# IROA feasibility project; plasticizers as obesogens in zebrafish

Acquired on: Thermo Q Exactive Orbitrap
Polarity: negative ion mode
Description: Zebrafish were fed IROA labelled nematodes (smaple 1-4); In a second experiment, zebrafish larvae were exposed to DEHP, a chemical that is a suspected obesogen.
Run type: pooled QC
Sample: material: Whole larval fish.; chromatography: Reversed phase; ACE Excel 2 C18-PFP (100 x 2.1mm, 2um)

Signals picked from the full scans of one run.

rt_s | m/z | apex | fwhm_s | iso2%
976 | 426.924 | 2.6e4 | 123 | -
979 | 407.204 | 1.6e4 | 6 | -
980 | 92.007 | 5.2e4 | 5 | -
981 | 351.252 | 1.9e4 | 6 | -
981 | 283.263 | 9.0e4 | 8 | -
982 | 445.177 | 1.9e4 | 90 | -
982 | 297.244 | 1.6e4 | 3 | -
986 | 93.007 | 2.8e4 | 37 | -
990 | 241.218 | 1.7e4 | 3 | -
991 | 816.581 | 1.5e4 | 3 | -
992 | 455.206 | 2.9e4 | 90 | -
995 | 562.896 | 2.2e4 | 72 | -
997 | 499.211 | 4.9e4 | 158 | -
999 | 93.020 | 2.8e4 | 16 | -
1001 | 416.894 | 2.4e4 | 101 | -
1001 | 211.046 | 1.7e4 | 7 | -
1001 | 297.047 | 3.2e4 | 3 | 22
1001 | 630.885 | 1.5e4 | 40 | -
1002 | 655.161 | 9.7e4 | 3 | 41
1002 | 91.022 | 5.9e4 | 3 | -
1002 | 645.130 | 4.7e4 | 3 | 76
1002 | 316.075 | 1.9e4 | 3 | -
1003 | 142.982 | 1.6e4 | 187 | -
1004 | 484.881 | 1.8e4 | 88 | -
1004 | 112.979 | 2.8e4 | 25 | -
1006 | 92.928 | 3.7e4 | 44 | -
1006 | 249.964 | 1.7e4 | 74 | -
1006 | 407.205 | 2.2e4 | 3 | -
1006 | 93.020 | 3.6e4 | 12 | -
1006 | 376.903 | 2.1e4 | 47 | -
1007 | 429.303 | 3.2e4 | 7 | -
1007 | 552.868 | 1.8e4 | 70 | -
1007 | 112.998 | 5.5e4 | 5 | -
1008 | 452.921 | 7.3e4 | 225 | -
1008 | 442.893 | 4.7e4 | 103 | -
1009 | 172.941 | 1.7e4 | 36 | -
1010 | 588.896 | 2.8e4 | 44 | -
1010 | 170.944 | 5.0e4 | 79 | -
1010 | 296.890 | 4.5e4 | 30 | -
1010 | 208.014 | 2.4e4 | 40 | -
1010 | 84.990 | 2.0e4 | 33 | -
1011 | 136.863 | 7.1e4 | 56 | -
1011 | 157.011 | 2.1e4 | 95 | -
1011 | 178.842 | 1.8e4 | 31 | -
1011 | 925.383 | 2.6e4 | 50 | -
1011 | 432.864 | 2.1e4 | 27 | -
1011 | 500.855 | 1.9e4 | 24 | -
1011 | 168.989 | 1.6e4 | 29 | -
1012 | 113.019 | 1.8e4 | 24 | -
1012 | 444.893 | 1.9e4 | 34 | -
1012 | 384.937 | 1.0e5 | 206 | -
1012 | 230.900 | 1.8e4 | 27 | -
1013 | 155.021 | 2.3e4 | 25 | -
1013 | 96.960 | 1.5e4 | 57 | -
1013 | 118.993 | 5.4e4 | 181 | -
1013 | 121.944 | 4.7e4 | 30 | -
1013 | 298.886 | 2.8e4 | 29 | -
1013 | 87.008 | 1.7e4 | 21 | -
1014 | 119.947 | 1.3e5 | 165 | -
1014 | 104.954 | 1.2e5 | 113 | -
1014 | 308.917 | 3.5e4 | 83 | -
1014 | 127.015 | 2.2e4 | 18 | -
1014 | 306.918 | 1.0e5 | 121 | -
1014 | 162.983 | 8.2e4 | 98 | -
1014 | 510.879 | 3.8e4 | 56 | -
1014 | 112.952 | 1.7e4 | 36 | -
1014 | 92.007 | 6.0e4 | 34 | -
1014 | 578.870 | 2.5e4 | 30 | -
1014 | 141.067 | 6.2e4 | 86 | -
1014 | 520.909 | 4.5e4 | 72 | -
1014 | 114.990 | 3.9e4 | 367 | -
1014 | 364.879 | 2.4e4 | 27 | -
1015 | 82.971 | 1.9e4 | 36 | -
1015 | 100.961 | 9.1e4 | 133 | -
1015 | 502.849 | 1.6e4 | 18 | -
1016 | 92.928 | 4.3e4 | 13 | -
1016 | 94.925 | 2.8e4 | 27 | -
1016 | 927.376 | 1.9e4 | 28 | -
1016 | 238.931 | 1.0e5 | 130 | -
1016 | 92.007 | 5.6e4 | 5 | -
1016 | 568.839 | 1.8e4 | 27 | -
1016 | 366.874 | 1.6e4 | 23 | -
1016 | 113.989 | 9.2e4 | 509 | -
1016 | 926.385 | 1.8e4 | 31 | -
1016 | 240.928 | 3.6e4 | 76 | -
1016 | 228.903 | 3.0e4 | 29 | -
1017 | 788.584 | 1.6e4 | 26 | -
1017 | 83.036 | 2.3e4 | 38 | -
1019 | 176.843 | 1.9e4 | 25 | -
1019 | 922.572 | 1.7e4 | 2 | -
1019 | 154.037 | 2.0e4 | 24 | -
1019 | 141.924 | 2.4e4 | 17 | -
1020 | 855.596 | 9.1e4 | 7 | -
1020 | 144.992 | 2.7e4 | 122 | -
1020 | 538.126 | 2.0e4 | 4 | -
1020 | 149.994 | 1.1e5 | 114 | -
1020 | 112.999 | 6.7e4 | 11 | -
1020 | 374.908 | 6.3e4 | 102 | -
1020 | 137.987 | 1.9e4 | 124 | -
1020 | 89.024 | 3.7e4 | 108 | -
1020 | 100.933 | 3.5e4 | 4 | -
1021 | 113.035 | 1.2e5 | 1 | -
1021 | 146.072 | 1.1e5 | 1 | -
1021 | 162.067 | 1.0e5 | 1 | -
1021 | 150.067 | 1.0e5 | 1 | -
1021 | 185.083 | 4.2e4 | 1 | -
1021 | 173.083 | 4.0e4 | 3 | -
1021 | 162.078 | 3.3e4 | 1 | -
1021 | 175.062 | 1.2e5 | 3 | -
1021 | 187.062 | 7.7e4 | 3 | -
1021 | 187.074 | 4.7e4 | 1 | -
1021 | 152.046 | 4.7e4 | 2 | -
1021 | 199.063 | 3.2e4 | 1 | -
1021 | 211.063 | 2.8e4 | 2 | -
1021 | 111.033 | 2.6e4 | 2 | -
1021 | 225.078 | 2.0e4 | 2 | -
1021 | 96.009 | 1.3e5 | 2 | -
1021 | 148.040 | 1.3e5 | 2 | -
1021 | 185.058 | 1.2e5 | 3 | -
1021 | 135.068 | 1.2e5 | 2 | -
1021 | 176.058 | 1.1e5 | 1 | -
1021 | 160.027 | 1.1e5 | 2 | -
1021 | 174.079 | 1.1e5 | 1 | -
1021 | 172.027 | 1.1e5 | 2 | -
1021 | 200.058 | 1.1e5 | 2 | -
1021 | 199.074 | 1.0e5 | 2 | -
1021 | 137.047 | 1.0e5 | 2 | -
1021 | 162.043 | 9.9e4 | 1 | -
1021 | 198.078 | 9.1e4 | 3 | -
1021 | 148.063 | 8.8e4 | 2 | -
1021 | 184.051 | 8.7e4 | 3 | -
1021 | 173.059 | 7.9e4 | 2 | -
1021 | 151.026 | 7.8e4 | 1 | -
1021 | 140.047 | 7.5e4 | 1 | -
1021 | 150.055 | 7.0e4 | 2 | -
1021 | 162.055 | 6.9e4 | 3 | -
1021 | 163.026 | 6.9e4 | 1 | -
1021 | 164.034 | 6.7e4 | 1 | -
1021 | 175.050 | 6.4e4 | 2 | -
1021 | 177.042 | 6.2e4 | 3 | -
1021 | 173.071 | 6.1e4 | 2 | -
1021 | 187.050 | 5.9e4 | 2 | -
1021 | 213.053 | 5.6e4 | 2 | -
1021 | 179.057 | 5.1e4 | 1 | -
1021 | 100.999 | 5.0e4 | 1 | -
1021 | 137.023 | 4.2e4 | 2 | -
1021 | 215.069 | 4.1e4 | 1 | -
1021 | 151.062 | 4.1e4 | 1 | -
1021 | 210.054 | 3.6e4 | 2 | -
1021 | 164.058 | 3.4e4 | 1 | -
1021 | 227.069 | 3.4e4 | 1 | -
1021 | 224.069 | 3.4e4 | 2 | -
1021 | 204.053 | 3.3e4 | 1 | -
1021 | 150.043 | 3.3e4 | 1 | -
1021 | 190.037 | 3.1e4 | 1 | -
1021 | 212.069 | 2.9e4 | 1 | -
1021 | 238.085 | 2.8e4 | 1 | -
1021 | 85.029 | 2.2e4 | 3 | -
1021 | 216.053 | 2.2e4 | 2 | -
1021 | 250.085 | 2.2e4 | 1 | -
1021 | 136.015 | 1.4e5 | 2 | -
1021 | 135.020 | 1.4e5 | 2 | -
1021 | 171.044 | 1.3e5 | 3 | -
1021 | 185.047 | 1.2e5 | 2 | -
1021 | 147.043 | 1.2e5 | 2 | -
1021 | 209.058 | 1.2e5 | 3 | -
1021 | 211.074 | 1.1e5 | 2 | -
1021 | 195.042 | 1.1e5 | 3 | -
1021 | 198.042 | 9.5e4 | 1 | -
1021 | 164.047 | 9.4e4 | 3 | -
1021 | 172.040 | 9.0e4 | 2 | -
1021 | 162.031 | 8.0e4 | 2 | -
1021 | 184.026 | 7.9e4 | 2 | -
1021 | 173.035 | 7.8e4 | 2 | -
1021 | 96.020 | 7.7e4 | 1 | -
1021 | 223.073 | 6.7e4 | 3 | -
1021 | 196.051 | 6.1e4 | 3 | -
1021 | 123.007 | 5.8e4 | 3 | -
1021 | 148.028 | 5.5e4 | 2 | -
1021 | 210.066 | 5.2e4 | 3 | -
1021 | 201.053 | 5.1e4 | 1 | -
1021 | 212.058 | 4.5e4 | 3 | -
1021 | 189.042 | 4.4e4 | 2 | -
1021 | 222.053 | 4.1e4 | 1 | -
1021 | 225.089 | 3.9e4 | 2 | -
1021 | 78.009 | 3.7e4 | 1 | -
1021 | 201.042 | 3.3e4 | 1 | -
1021 | 194.060 | 3.2e4 | 1 | -
1021 | 175.038 | 3.0e4 | 1 | -
1021 | 224.081 | 2.8e4 | 2 | -
1021 | 185.022 | 2.6e4 | 1 | -
1021 | 200.047 | 2.1e4 | 1 | -
1021 | 214.062 | 1.5e4 | 1 | -
1022 | 183.067 | 9.2e4 | 3 | -
1022 | 207.042 | 8.0e4 | 2 | -
1022 | 148.015 | 8.0e4 | 2 | -
1022 | 195.055 | 7.5e4 | 2 | -
1022 | 161.035 | 7.4e4 | 2 | -
1022 | 181.040 | 7.0e4 | 3 | -
1022 | 181.027 | 6.9e4 | 3 | -
1022 | 221.058 | 6.1e4 | 2 | -
1022 | 174.055 | 5.2e4 | 3 | -
1022 | 175.026 | 5.1e4 | 2 | -
1022 | 236.069 | 4.3e4 | 1 | -
1022 | 185.034 | 4.3e4 | 3 | -
1022 | 160.015 | 4.2e4 | 1 | -
1022 | 209.070 | 3.5e4 | 1 | -
1022 | 186.066 | 3.0e4 | 2 | -
1022 | 208.038 | 2.9e4 | 3 | -
1022 | 220.038 | 2.6e4 | 2 | -
1022 | 235.074 | 3.6e4 | 2 | -
1022 | 146.060 | 1.0e5 | 4 | -
1022 | 123.044 | 8.6e4 | 3 | -
1022 | 84.022 | 8.1e4 | 3 | -
1022 | 98.012 | 7.0e4 | 6 | -
1022 | 185.071 | 6.4e4 | 3 | -
1022 | 84.008 | 5.7e4 | 12 | -
1022 | 223.063 | 2.0e4 | 3 | -
1022 | 209.070 | 2.3e4 | 1 | -
1023 | 183.031 | 9.6e4 | 2 | -
1023 | 195.032 | 4.3e4 | 2 | -
1023 | 222.078 | 2.6e4 | 1 | -
1023 | 187.026 | 2.3e4 | 3 | -
1023 | 217.027 | 2.3e4 | 1 | -
1023 | 222.042 | 2.1e4 | 2 | -
1023 | 221.047 | 1.8e4 | 1 | -
1023 | 166.041 | 1.4e5 | 1 | -
1023 | 192.031 | 1.3e5 | 1 | -
1023 | 112.006 | 1.3e5 | 1 | -
1023 | 85.004 | 1.3e5 | 7 | -
1023 | 126.022 | 1.1e5 | 2 | -
1023 | 169.028 | 1.0e5 | 2 | -
1023 | 170.037 | 1.0e5 | 2 | -
1023 | 139.030 | 1.0e5 | 2 | -
1023 | 153.020 | 1.0e5 | 2 | -
1023 | 206.047 | 9.9e4 | 1 | -
1023 | 152.025 | 9.7e4 | 3 | -
1023 | 147.020 | 9.7e4 | 2 | -
1023 | 159.043 | 9.3e4 | 2 | -
1023 | 167.025 | 8.9e4 | 2 | -
1023 | 208.063 | 8.3e4 | 2 | -
1023 | 168.056 | 8.2e4 | 2 | -
1023 | 168.021 | 8.1e4 | 2 | -
1023 | 152.939 | 7.6e4 | 1 | -
1023 | 193.040 | 7.6e4 | 2 | -
1023 | 108.949 | 7.3e4 | 2 | -
1023 | 166.029 | 6.6e4 | 2 | -
1023 | 169.015 | 6.6e4 | 2 | -
1023 | 179.024 | 6.5e4 | 1 | -
1023 | 193.027 | 6.5e4 | 3 | -
1023 | 182.035 | 6.4e4 | 3 | -
1023 | 180.044 | 6.2e4 | 2 | -
1023 | 197.047 | 5.8e4 | 3 | -
1023 | 101.014 | 5.5e4 | 1 | -
1023 | 194.035 | 5.5e4 | 2 | -
1023 | 170.023 | 5.2e4 | 3 | -
1023 | 148.945 | 4.9e4 | 2 | -
1023 | 171.020 | 4.5e4 | 2 | -
1023 | 204.031 | 4.3e4 | 2 | -
1023 | 171.934 | 4.2e4 | 2 | -
1023 | 192.044 | 4.2e4 | 2 | -
1023 | 207.055 | 4.1e4 | 1 | -
1023 | 158.011 | 3.9e4 | 3 | -
1023 | 205.052 | 3.9e4 | 1 | -
1023 | 220.063 | 3.8e4 | 3 | -
1023 | 219.043 | 3.8e4 | 2 | -
1023 | 180.019 | 3.7e4 | 1 | -
1023 | 210.043 | 3.5e4 | 2 | -
1023 | 124.944 | 3.5e4 | 2 | -
1023 | 109.934 | 3.2e4 | 2 | -
1023 | 198.054 | 3.1e4 | 1 | -
1023 | 224.058 | 2.9e4 | 1 | -
1023 | 196.038 | 2.8e4 | 1 | -
1023 | 209.047 | 2.8e4 | 1 | -
1023 | 205.027 | 2.6e4 | 1 | -
1023 | 147.008 | 2.4e4 | 3 | -
1023 | 188.046 | 2.2e4 | 2 | -
1023 | 213.043 | 2.0e4 | 2 | -
1023 | 207.032 | 1.7e4 | 1 | -
1023 | 164.026 | 1.2e5 | 2 | -
1023 | 152.013 | 1.2e5 | 2 | -
1023 | 89.998 | 1.1e5 | 3 | -
1023 | 191.036 | 8.2e4 | 2 | -
1023 | 193.052 | 7.4e4 | 2 | -
1023 | 137.014 | 7.3e4 | 1 | -
1023 | 178.029 | 7.1e4 | 2 | -
1023 | 190.016 | 6.9e4 | 2 | -
1023 | 76.006 | 6.6e4 | 4 | -
1023 | 182.060 | 6.6e4 | 3 | -
1023 | 92.014 | 6.2e4 | 2 | -
1023 | 195.068 | 5.6e4 | 2 | -
1023 | 109.942 | 4.9e4 | 2 | -
1023 | 156.008 | 4.5e4 | 2 | -
1023 | 189.021 | 4.4e4 | 2 | -
1023 | 139.018 | 4.1e4 | 1 | -
1023 | 164.013 | 3.6e4 | 1 | -
1023 | 197.070 | 3.6e4 | 2 | -
1023 | 178.041 | 3.3e4 | 1 | -
1023 | 182.023 | 3.3e4 | 1 | -
1023 | 111.937 | 3.2e4 | 1 | -
1023 | 218.047 | 3.2e4 | 2 | -
1023 | 177.021 | 3.0e4 | 2 | -
1023 | 203.037 | 3.0e4 | 1 | -
1023 | 112.019 | 2.9e4 | 1 | -
1023 | 216.032 | 2.8e4 | 1 | -
1023 | 159.020 | 2.7e4 | 1 | -
1023 | 173.023 | 2.7e4 | 3 | -
1023 | 149.953 | 2.3e4 | 1 | -
1023 | 219.055 | 2.0e4 | 2 | -
1023 | 120.052 | 1.0e5 | 5 | -
1023 | 150.043 | 2.1e4 | 1 | -
1024 | 151.018 | 5.7e4 | 1 | -
1024 | 80.974 | 3.7e4 | 2 | -
1024 | 149.940 | 2.4e4 | 2 | -
1024 | 207.068 | 2.1e4 | 3 | -
1024 | 122.965 | 2.0e4 | 2 | -
1024 | 81.004 | 1.7e4 | 3 | -
1024 | 74.003 | 4.0e4 | 1 | -
1024 | 82.971 | 2.0e4 | 3 | -
1024 | 89.920 | 1.7e4 | 3 | -
1024 | 112.015 | 3.1e4 | 7 | -
1024 | 106.069 | 1.5e4 | 4 | -
1025 | 83.103 | 2.4e4 | 2 | -
1025 | 131.192 | 1.7e4 | 3 | -
1025 | 162.983 | 1.5e4 | 9 | -
1025 | 90.098 | 2.0e4 | 3 | -
1025 | 116.155 | 1.8e4 | 3 | -
1025 | 92.117 | 1.6e4 | 3 | -
1025 | 106.154 | 1.6e4 | 3 | -
1025 | 112.023 | 1.8e4 | 4 | -
1026 | 87.020 | 6.8e4 | 6 | -
1027 | 117.010 | 1.9e4 | 4 | -
1029 | 115.051 | 2.7e4 | 9 | -
1032 | 91.030 | 4.7e4 | 3 | -
1039 | 83.996 | 2.5e4 | 18 | -
